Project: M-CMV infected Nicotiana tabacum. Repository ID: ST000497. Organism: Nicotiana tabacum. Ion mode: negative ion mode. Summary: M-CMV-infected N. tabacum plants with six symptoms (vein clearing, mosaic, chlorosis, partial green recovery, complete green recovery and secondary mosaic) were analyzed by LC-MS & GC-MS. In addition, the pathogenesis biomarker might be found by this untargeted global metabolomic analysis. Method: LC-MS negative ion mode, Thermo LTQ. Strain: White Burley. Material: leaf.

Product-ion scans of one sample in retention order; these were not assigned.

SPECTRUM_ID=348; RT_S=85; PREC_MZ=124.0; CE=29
mass | rel. int.
61.6 | 100
78.8 | 9
79.7 | 69
104.9 | 5
123.9 | 15

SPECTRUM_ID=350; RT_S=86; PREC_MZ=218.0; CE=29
mass | rel. int.
87.7 | 100
145.8 | 7

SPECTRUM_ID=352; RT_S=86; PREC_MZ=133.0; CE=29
mass | rel. int.
114.8 | 1
132.8 | 100

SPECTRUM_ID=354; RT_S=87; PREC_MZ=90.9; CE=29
mass | rel. int.
59.9 | 1
71.9 | 1
88.9 | 1
90.7 | 100

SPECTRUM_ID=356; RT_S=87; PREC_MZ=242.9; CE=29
mass | rel. int.
96.8 | 7
162.9 | 93
170.9 | 100
200.0 | 5

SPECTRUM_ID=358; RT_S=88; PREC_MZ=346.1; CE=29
mass | rel. int.
210.9 | 100

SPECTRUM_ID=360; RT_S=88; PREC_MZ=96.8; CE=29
mass | rel. int.
52.7 | 3
96.7 | 100

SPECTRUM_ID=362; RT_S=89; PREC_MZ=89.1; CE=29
mass | rel. int.
75.9 | 1
88.8 | 100

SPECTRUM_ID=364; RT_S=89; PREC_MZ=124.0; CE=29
mass | rel. int.
61.8 | 100
78.7 | 8
79.7 | 75
104.9 | 5
123.8 | 18

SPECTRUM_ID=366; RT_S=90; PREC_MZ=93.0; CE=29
mass | rel. int.
60.7 | 2
73.7 | 1
92.8 | 100

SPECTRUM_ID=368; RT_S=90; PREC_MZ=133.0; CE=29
mass | rel. int.
114.9 | 2
132.9 | 100

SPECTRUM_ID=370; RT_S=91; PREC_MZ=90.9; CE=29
mass | rel. int.
58.9 | 1
76.8 | 1
90.7 | 100

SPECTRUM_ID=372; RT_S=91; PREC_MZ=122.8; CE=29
mass | rel. int.
59.9 | 3
77.5 | 9
93.9 | 1
102.0 | 2
103.8 | 4
104.9 | 3
122.9 | 100

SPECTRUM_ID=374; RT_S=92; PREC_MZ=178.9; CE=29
mass | rel. int.
86.9 | 4
88.9 | 17
100.9 | 4
118.9 | 15
130.7 | 4
132.9 | 27
134.7 | 100
142.9 | 24
148.9 | 5
160.7 | 55

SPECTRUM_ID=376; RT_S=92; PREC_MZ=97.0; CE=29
mass | rel. int.
52.7 | 4
96.7 | 100

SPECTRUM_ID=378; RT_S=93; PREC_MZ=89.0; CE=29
mass | rel. int.
74.7 | 1
88.7 | 100

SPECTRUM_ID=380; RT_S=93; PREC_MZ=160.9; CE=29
mass | rel. int.
100.8 | 4
116.6 | 100
130.9 | 6
132.9 | 7
160.9 | 10

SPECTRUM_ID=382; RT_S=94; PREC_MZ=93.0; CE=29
mass | rel. int.
72.9 | 1
92.8 | 100

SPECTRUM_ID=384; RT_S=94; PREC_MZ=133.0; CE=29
mass | rel. int.
115.0 | 2
132.9 | 100

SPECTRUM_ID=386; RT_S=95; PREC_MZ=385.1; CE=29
mass | rel. int.
222.9 | 100

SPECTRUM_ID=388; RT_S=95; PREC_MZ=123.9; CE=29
mass | rel. int.
61.8 | 100
78.7 | 7
79.6 | 73
104.8 | 7
123.9 | 21

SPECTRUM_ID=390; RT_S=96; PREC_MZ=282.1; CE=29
mass | rel. int.
149.9 | 100
150.8 | 7

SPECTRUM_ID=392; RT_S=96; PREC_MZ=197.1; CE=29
mass | rel. int.
61.7 | 100

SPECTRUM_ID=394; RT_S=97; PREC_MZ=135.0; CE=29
mass | rel. int.
133.9 | 100
134.9 | 6

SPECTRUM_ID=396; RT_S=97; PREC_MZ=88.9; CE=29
mass | rel. int.
74.6 | 1
88.8 | 100

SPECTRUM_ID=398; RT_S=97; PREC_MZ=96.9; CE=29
mass | rel. int.
52.8 | 3
96.7 | 100

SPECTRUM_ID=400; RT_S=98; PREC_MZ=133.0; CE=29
mass | rel. int.
114.9 | 3
132.9 | 100

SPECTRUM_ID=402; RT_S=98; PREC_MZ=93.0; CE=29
mass | rel. int.
61.0 | 1
92.8 | 100

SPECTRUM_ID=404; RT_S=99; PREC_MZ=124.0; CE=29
mass | rel. int.
61.7 | 100
79.6 | 76
123.8 | 15

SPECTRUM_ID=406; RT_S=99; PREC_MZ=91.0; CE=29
mass | rel. int.
88.9 | 1
90.7 | 100

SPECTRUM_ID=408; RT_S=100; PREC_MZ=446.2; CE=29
mass | rel. int.
317.1 | 20
387.4 | 6
404.2 | 100
405.3 | 25
428.2 | 11
429.2 | 32
430.3 | 6

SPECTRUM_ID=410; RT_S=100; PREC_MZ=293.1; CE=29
mass | rel. int.
112.8 | 12
118.9 | 4
130.8 | 100
131.9 | 6
173.1 | 8
249.1 | 5

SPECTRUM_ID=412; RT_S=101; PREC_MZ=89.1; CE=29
mass | rel. int.
74.7 | 1
88.8 | 100

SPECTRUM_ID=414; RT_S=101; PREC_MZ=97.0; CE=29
mass | rel. int.
52.8 | 3
96.8 | 100

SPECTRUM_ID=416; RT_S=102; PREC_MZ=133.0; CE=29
mass | rel. int.
114.9 | 3
132.9 | 100

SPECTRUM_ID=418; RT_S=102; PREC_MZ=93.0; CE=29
mass | rel. int.
73.9 | 1
90.0 | 1
92.8 | 100

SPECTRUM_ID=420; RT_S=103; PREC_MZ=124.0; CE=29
mass | rel. int.
61.6 | 100
79.7 | 70
104.8 | 6
123.9 | 15

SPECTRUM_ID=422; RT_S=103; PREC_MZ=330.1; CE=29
mass | rel. int.
312.0 | 100
313.1 | 11

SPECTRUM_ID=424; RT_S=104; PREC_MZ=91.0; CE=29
mass | rel. int.
60.1 | 1
90.7 | 100

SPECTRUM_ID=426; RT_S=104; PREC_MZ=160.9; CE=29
mass | rel. int.
100.9 | 7
116.7 | 100
130.8 | 10
132.8 | 5
160.9 | 12

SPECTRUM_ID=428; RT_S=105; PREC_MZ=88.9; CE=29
mass | rel. int.
74.8 | 1
88.8 | 100

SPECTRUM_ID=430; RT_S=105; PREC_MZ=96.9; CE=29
mass | rel. int.
52.7 | 3
96.7 | 100

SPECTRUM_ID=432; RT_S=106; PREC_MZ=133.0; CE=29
mass | rel. int.
114.9 | 2
132.9 | 100

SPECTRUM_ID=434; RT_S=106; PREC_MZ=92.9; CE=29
mass | rel. int.
91.8 | 24
92.8 | 100

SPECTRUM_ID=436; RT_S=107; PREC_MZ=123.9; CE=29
mass | rel. int.
61.7 | 100
79.5 | 73
104.8 | 6
123.8 | 13

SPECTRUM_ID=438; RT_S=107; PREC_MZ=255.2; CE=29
mass | rel. int.
196.1 | 8
211.1 | 19
212.1 | 9
214.1 | 14
224.9 | 12
226.2 | 12
235.9 | 8
237.1 | 35
241.0 | 7
255.3 | 100

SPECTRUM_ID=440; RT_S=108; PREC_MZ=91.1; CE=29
mass | rel. int.
71.9 | 1
73.1 | 1
77.0 | 1
90.7 | 100

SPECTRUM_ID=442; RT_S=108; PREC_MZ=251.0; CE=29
mass | rel. int.
100.9 | 10
112.8 | 5
142.8 | 4
158.9 | 5
160.8 | 100

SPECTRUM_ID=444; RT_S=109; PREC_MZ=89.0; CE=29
mass | rel. int.
87.8 | 10
88.7 | 100

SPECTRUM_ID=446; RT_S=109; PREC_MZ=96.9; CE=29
mass | rel. int.
52.6 | 2
96.6 | 100

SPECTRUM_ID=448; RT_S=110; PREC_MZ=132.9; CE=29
mass | rel. int.
88.9 | 1
114.8 | 3
132.8 | 100

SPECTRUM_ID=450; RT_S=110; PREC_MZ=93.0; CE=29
mass | rel. int.
73.4 | 2
92.8 | 100

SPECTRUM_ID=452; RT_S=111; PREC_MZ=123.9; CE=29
mass | rel. int.
61.8 | 100
78.9 | 14
79.8 | 62
104.8 | 6
123.8 | 18

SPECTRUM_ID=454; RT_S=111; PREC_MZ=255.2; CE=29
mass | rel. int.
193.9 | 48
194.9 | 6
211.1 | 31
236.4 | 17
237.2 | 28
239.2 | 11
241.1 | 13
241.9 | 9
244.9 | 14
255.3 | 100

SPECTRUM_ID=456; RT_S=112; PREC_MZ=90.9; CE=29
mass | rel. int.
89.8 | 24
90.7 | 100

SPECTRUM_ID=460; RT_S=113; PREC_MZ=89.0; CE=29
mass | rel. int.
87.8 | 11
88.8 | 100

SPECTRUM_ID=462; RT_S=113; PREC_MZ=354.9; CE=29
mass | rel. int.
311.2 | 100

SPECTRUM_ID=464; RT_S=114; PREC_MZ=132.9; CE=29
mass | rel. int.
114.9 | 3
132.9 | 100

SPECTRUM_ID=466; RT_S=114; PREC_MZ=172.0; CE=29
mass | rel. int.
153.0 | 24
154.0 | 49
172.0 | 100

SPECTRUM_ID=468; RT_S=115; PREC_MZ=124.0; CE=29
mass | rel. int.
61.6 | 100
79.1 | 17
79.7 | 66
104.7 | 9
123.8 | 17

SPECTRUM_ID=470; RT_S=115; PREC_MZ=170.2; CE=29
mass | rel. int.
152.0 | 57
152.9 | 100
153.9 | 5
170.1 | 29

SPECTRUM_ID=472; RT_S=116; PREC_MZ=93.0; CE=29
mass | rel. int.
60.8 | 1
92.9 | 100

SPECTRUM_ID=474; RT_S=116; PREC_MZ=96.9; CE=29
mass | rel. int.
52.7 | 3
96.7 | 100

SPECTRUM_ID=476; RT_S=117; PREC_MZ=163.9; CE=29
mass | rel. int.
146.9 | 53
164.0 | 100

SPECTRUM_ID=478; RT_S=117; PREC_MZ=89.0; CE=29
mass | rel. int.
87.7 | 9
88.7 | 100

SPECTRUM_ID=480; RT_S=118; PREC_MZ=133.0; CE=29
mass | rel. int.
114.9 | 3
132.9 | 100

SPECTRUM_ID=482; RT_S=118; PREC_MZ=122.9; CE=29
mass | rel. int.
59.8 | 6
76.0 | 2
77.8 | 14
94.0 | 3
95.9 | 4
101.9 | 5
103.8 | 11
104.8 | 9
105.9 | 1
122.8 | 100

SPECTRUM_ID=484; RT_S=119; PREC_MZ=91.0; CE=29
mass | rel. int.
89.7 | 24
90.7 | 100

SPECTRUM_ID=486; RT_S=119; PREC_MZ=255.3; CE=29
mass | rel. int.
180.9 | 13
209.9 | 9
211.1 | 19
223.1 | 13
236.2 | 15
237.3 | 16
238.1 | 12
240.8 | 17
241.9 | 6
255.3 | 100

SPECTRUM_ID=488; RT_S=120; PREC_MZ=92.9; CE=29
mass | rel. int.
60.0 | 1
62.0 | 1
72.7 | 1
92.8 | 100

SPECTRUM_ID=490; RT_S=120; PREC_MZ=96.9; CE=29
mass | rel. int.
52.7 | 2
96.7 | 100

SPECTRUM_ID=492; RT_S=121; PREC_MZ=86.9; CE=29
mass | rel. int.
86.0 | 13
86.7 | 100

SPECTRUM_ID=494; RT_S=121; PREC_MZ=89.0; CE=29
mass | rel. int.
71.0 | 1
88.8 | 100

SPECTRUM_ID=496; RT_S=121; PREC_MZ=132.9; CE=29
mass | rel. int.
101.0 | 1
104.9 | 1
114.1 | 1
114.8 | 2
132.8 | 100

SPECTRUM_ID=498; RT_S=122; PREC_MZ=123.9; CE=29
mass | rel. int.
61.7 | 100
79.6 | 64
104.9 | 5
123.9 | 16

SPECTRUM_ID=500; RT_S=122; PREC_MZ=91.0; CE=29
mass | rel. int.
88.7 | 1
90.7 | 100

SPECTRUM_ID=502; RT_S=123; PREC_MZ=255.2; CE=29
mass | rel. int.
123.0 | 33
140.9 | 9
193.0 | 7
211.3 | 16
223.1 | 8
232.8 | 9
236.0 | 7
237.1 | 37
237.9 | 8
255.2 | 100

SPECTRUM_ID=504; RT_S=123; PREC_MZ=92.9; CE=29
mass | rel. int.
77.9 | 1
92.8 | 100

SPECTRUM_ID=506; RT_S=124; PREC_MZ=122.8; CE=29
mass | rel. int.
77.7 | 6
94.9 | 3
95.9 | 2
101.9 | 6
104.7 | 3
122.9 | 100

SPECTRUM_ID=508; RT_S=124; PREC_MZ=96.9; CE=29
mass | rel. int.
52.7 | 3
96.7 | 100

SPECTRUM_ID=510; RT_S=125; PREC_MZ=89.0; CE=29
mass | rel. int.
75.9 | 1
88.7 | 100

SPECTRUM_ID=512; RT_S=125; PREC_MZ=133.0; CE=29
mass | rel. int.
114.8 | 2
132.8 | 100

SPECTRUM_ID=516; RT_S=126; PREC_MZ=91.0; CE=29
mass | rel. int.
76.9 | 1
88.9 | 2
90.8 | 100

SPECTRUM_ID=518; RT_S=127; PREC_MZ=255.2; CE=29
mass | rel. int.
210.9 | 15
227.2 | 10
229.2 | 9
234.3 | 10
236.4 | 12
237.2 | 24
240.7 | 22
242.3 | 29
243.4 | 8
255.3 | 100

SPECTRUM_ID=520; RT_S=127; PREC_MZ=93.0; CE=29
mass | rel. int.
60.9 | 1
92.8 | 100

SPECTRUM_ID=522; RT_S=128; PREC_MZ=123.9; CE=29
mass | rel. int.
61.6 | 100
78.9 | 10
79.7 | 64
103.9 | 6
104.9 | 9
123.9 | 19

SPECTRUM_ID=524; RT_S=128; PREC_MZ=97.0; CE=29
mass | rel. int.
52.7 | 3
96.7 | 100

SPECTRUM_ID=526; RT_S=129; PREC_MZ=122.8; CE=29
mass | rel. int.
59.6 | 5
77.7 | 5
93.8 | 9
101.9 | 4
104.9 | 7
122.8 | 100

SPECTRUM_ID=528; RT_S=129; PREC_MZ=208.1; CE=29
mass | rel. int.
118.9 | 4
119.9 | 21
120.9 | 10
144.9 | 4
145.9 | 8
164.0 | 100
165.0 | 7
190.0 | 7

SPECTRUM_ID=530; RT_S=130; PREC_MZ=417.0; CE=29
mass | rel. int.
208.0 | 100

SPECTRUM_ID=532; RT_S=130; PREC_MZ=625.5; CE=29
mass | rel. int.
414.4 | 33
415.2 | 100
416.1 | 41

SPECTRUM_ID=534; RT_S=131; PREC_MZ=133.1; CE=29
mass | rel. int.
114.9 | 1
132.9 | 100

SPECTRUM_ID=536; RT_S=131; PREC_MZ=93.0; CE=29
mass | rel. int.
73.8 | 2
92.8 | 100

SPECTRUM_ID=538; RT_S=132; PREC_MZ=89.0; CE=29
mass | rel. int.
87.7 | 16
88.7 | 100

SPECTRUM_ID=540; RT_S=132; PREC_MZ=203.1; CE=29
mass | rel. int.
115.8 | 26
141.9 | 11
158.9 | 100
160.1 | 10
186.0 | 8

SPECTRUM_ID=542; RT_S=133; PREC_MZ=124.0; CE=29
mass | rel. int.
61.8 | 100
78.9 | 8
79.5 | 72
91.8 | 4
103.8 | 7
104.9 | 11
123.9 | 21

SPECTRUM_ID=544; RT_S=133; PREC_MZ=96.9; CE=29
mass | rel. int.
52.8 | 3
96.7 | 100

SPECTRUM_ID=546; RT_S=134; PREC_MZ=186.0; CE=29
mass | rel. int.
91.9 | 22
115.9 | 17
123.9 | 33
124.9 | 30
141.0 | 30
146.8 | 44
147.8 | 35
165.9 | 39
167.0 | 100
167.9 | 46

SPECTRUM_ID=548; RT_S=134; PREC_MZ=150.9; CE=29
mass | rel. int.
98.8 | 10
99.8 | 14
106.9 | 9
118.7 | 9
121.7 | 6
130.9 | 7
132.0 | 9
133.0 | 24
135.9 | 7
150.9 | 100

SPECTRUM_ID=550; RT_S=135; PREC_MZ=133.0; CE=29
mass | rel. int.
114.9 | 1
133.0 | 100

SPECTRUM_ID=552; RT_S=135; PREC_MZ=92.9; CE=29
mass | rel. int.
60.9 | 1
92.8 | 100

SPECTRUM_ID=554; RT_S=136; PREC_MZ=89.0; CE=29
mass | rel. int.
87.8 | 16
88.8 | 100

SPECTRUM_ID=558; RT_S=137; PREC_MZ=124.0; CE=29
mass | rel. int.
61.8 | 100
79.6 | 81
104.9 | 9
123.8 | 18

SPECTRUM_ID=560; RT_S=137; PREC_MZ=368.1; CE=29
mass | rel. int.
161.0 | 5
178.8 | 100
250.7 | 9
350.2 | 74

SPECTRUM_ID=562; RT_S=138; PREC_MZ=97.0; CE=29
mass | rel. int.
52.7 | 3
96.8 | 100

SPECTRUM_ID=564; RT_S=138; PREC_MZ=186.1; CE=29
mass | rel. int.
92.9 | 22
121.7 | 22
123.9 | 26
125.0 | 43
141.0 | 37
147.1 | 29
148.1 | 34
166.0 | 41
167.0 | 100
168.0 | 50

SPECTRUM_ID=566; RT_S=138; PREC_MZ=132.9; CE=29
mass | rel. int.
115.0 | 1
132.9 | 100

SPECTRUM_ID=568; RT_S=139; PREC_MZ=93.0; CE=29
mass | rel. int.
73.0 | 1
90.0 | 1
92.7 | 100

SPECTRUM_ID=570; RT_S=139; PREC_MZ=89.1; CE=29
mass | rel. int.
87.9 | 20
88.8 | 100

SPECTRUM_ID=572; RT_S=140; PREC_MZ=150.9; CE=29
mass | rel. int.
98.8 | 6
99.8 | 10
106.8 | 3
118.9 | 6
121.9 | 9
130.8 | 7
131.8 | 8
132.9 | 24
135.9 | 4
150.9 | 100

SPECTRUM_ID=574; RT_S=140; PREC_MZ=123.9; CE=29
mass | rel. int.
61.7 | 100
79.1 | 19
79.8 | 77
103.8 | 6
104.9 | 9
123.8 | 24

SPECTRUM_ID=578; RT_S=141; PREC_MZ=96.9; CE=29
mass | rel. int.
52.7 | 3
96.7 | 100

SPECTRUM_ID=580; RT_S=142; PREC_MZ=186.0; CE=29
mass | rel. int.
91.9 | 24
122.0 | 29
123.9 | 35
125.0 | 35
141.0 | 24
147.0 | 48
148.0 | 47
165.8 | 41
166.9 | 100
168.1 | 61

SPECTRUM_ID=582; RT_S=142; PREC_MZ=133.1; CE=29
mass | rel. int.
132.0 | 3
132.8 | 100

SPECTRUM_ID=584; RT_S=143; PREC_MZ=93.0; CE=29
mass | rel. int.
72.9 | 1
74.0 | 1
92.7 | 100

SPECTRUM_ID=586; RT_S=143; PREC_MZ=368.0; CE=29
mass | rel. int.
179.0 | 6
350.1 | 100

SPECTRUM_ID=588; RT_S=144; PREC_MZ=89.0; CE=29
mass | rel. int.
70.9 | 1
74.9 | 1
88.7 | 100

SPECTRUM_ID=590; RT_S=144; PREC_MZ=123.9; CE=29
mass | rel. int.
61.6 | 100
79.6 | 78
104.9 | 12
105.8 | 6
123.8 | 17
